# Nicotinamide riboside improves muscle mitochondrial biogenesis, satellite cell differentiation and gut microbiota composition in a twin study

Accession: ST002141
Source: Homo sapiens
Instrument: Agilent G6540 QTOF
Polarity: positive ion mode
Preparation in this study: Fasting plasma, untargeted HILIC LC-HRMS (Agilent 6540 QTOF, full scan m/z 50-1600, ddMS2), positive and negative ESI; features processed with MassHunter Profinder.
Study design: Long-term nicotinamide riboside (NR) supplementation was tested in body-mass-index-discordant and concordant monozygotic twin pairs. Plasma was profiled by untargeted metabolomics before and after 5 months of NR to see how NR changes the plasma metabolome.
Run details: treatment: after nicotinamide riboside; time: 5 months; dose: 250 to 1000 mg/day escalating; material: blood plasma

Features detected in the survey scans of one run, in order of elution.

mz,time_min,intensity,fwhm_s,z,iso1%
484.411,12.14,6.1e2,10,-,-
379.326,12.14,4.2e2,13,-,-
110.060,12.15,4.8e2,17,-,-
372.348,12.15,4.3e2,13,-,-
227.210,12.15,4.3e2,3,-,-
305.269,12.15,4.2e2,24,-,-
358.367,12.15,4.1e2,18,-,-
211.144,12.16,5.6e2,5,-,-
169.092,12.16,5.1e2,7,-,-
228.232,12.16,4.6e2,7,-,-
392.288,12.16,4.2e2,7,-,-
196.126,12.17,3.9e2,6,-,-
243.135,12.18,7.3e2,14,-,-
335.279,12.18,5.6e2,12,-,-
309.228,12.18,5.2e2,10,-,-
213.982,12.18,4.7e2,9,-,-
454.373,12.19,7.5e2,32,-,-
223.988,12.19,7.1e2,19,-,-
164.141,12.19,4.8e2,6,-,-
229.098,12.19,3.8e2,8,-,-
216.159,12.19,3.7e2,7,-,-
440.372,12.20,5.8e2,4,-,-
142.122,12.20,5.1e2,19,-,-
406.202,12.20,5.1e2,6,-,-
369.345,12.20,5.0e2,9,-,-
336.273,12.20,4.8e2,9,-,-
208.136,12.20,4.5e2,10,-,-
144.137,12.20,3.7e2,11,-,-
202.144,12.20,3.4e2,5,-,-
197.155,12.21,4.4e2,3,-,-
341.133,12.21,3.7e2,9,-,-
107.070,12.22,6.6e2,5,-,-
251.155,12.22,6.1e2,13,-,-
87.924,12.22,5.6e2,15,-,-
240.196,12.22,5.6e2,6,-,-
133.075,12.22,4.8e2,16,-,-
155.122,12.22,4.3e2,4,-,-
288.252,12.22,4.2e2,6,-,-
323.290,12.23,4.6e2,6,-,-
176.080,12.23,4.3e2,7,-,-
676.678,12.23,4.3e2,14,-,-
270.279,12.23,4.1e2,6,-,-
238.188,12.23,3.8e2,7,-,-
277.199,12.24,7.3e2,24,-,-
171.101,12.24,5.7e2,7,-,-
115.088,12.24,4.4e2,6,-,-
305.266,12.24,4.4e2,4,-,-
112.039,12.24,4.3e2,12,-,-
228.160,12.24,4.0e2,4,-,-
126.056,12.25,5.1e2,14,-,-
672.520,12.25,4.8e2,5,-,-
341.355,12.25,4.1e2,5,-,-
186.122,12.25,4.1e2,3,-,-
397.337,12.25,3.8e2,4,-,-
563.466,12.25,3.4e2,14,-,-
572.457,12.25,3.3e2,4,-,-
121.089,12.26,7.4e2,3,-,-
152.118,12.26,7.3e2,10,-,-
131.162,12.26,5.7e2,61,-,-
230.177,12.26,5.4e2,7,-,-
132.065,12.26,5.2e2,12,-,-
170.126,12.26,4.8e2,6,-,-
200.201,12.26,3.9e2,5,-,-
197.128,12.26,3.5e2,2,-,-
422.348,12.27,6.6e2,10,-,-
173.958,12.27,5.9e2,9,-,-
688.519,12.28,5.6e2,14,-,-
280.238,12.28,4.9e2,13,-,-
178.123,12.28,4.7e2,4,-,-
174.127,12.28,4.0e2,8,-,-
89.059,12.29,7.2e2,4,-,-
365.342,12.29,6.5e2,6,-,-
185.126,12.29,4.4e2,13,-,-
64.927,12.29,4.4e2,5,-,-
508.579,12.29,3.8e2,10,-,-
225.122,12.29,3.4e2,6,-,-
484.397,12.30,5.5e2,4,-,-
185.163,12.30,5.3e2,9,-,-
234.099,12.30,4.5e2,6,-,-
300.225,12.30,4.0e2,3,-,-
294.250,12.30,3.8e2,7,-,-
711.211,12.30,3.7e2,13,-,-
528.421,12.31,5.0e2,9,-,-
183.146,12.31,4.2e2,5,-,-
350.290,12.31,4.0e2,5,-,-
299.306,12.31,3.4e2,7,-,-
440.382,12.32,7.2e2,13,-,-
242.149,12.32,3.9e2,4,-,-
200.166,12.33,6.0e2,12,-,-
152.115,12.33,5.8e2,4,-,-
193.140,12.33,5.0e2,4,-,-
124.040,12.33,4.4e2,7,-,-
354.339,12.33,4.1e2,5,-,-
225.195,12.33,3.4e2,6,-,-
211.169,12.34,5.0e2,10,-,-
153.101,12.34,4.9e2,14,-,-
145.077,12.34,4.7e2,6,-,-
196.126,12.34,4.5e2,7,-,-
337.144,12.34,4.2e2,12,-,-
184.144,12.34,4.1e2,5,-,-
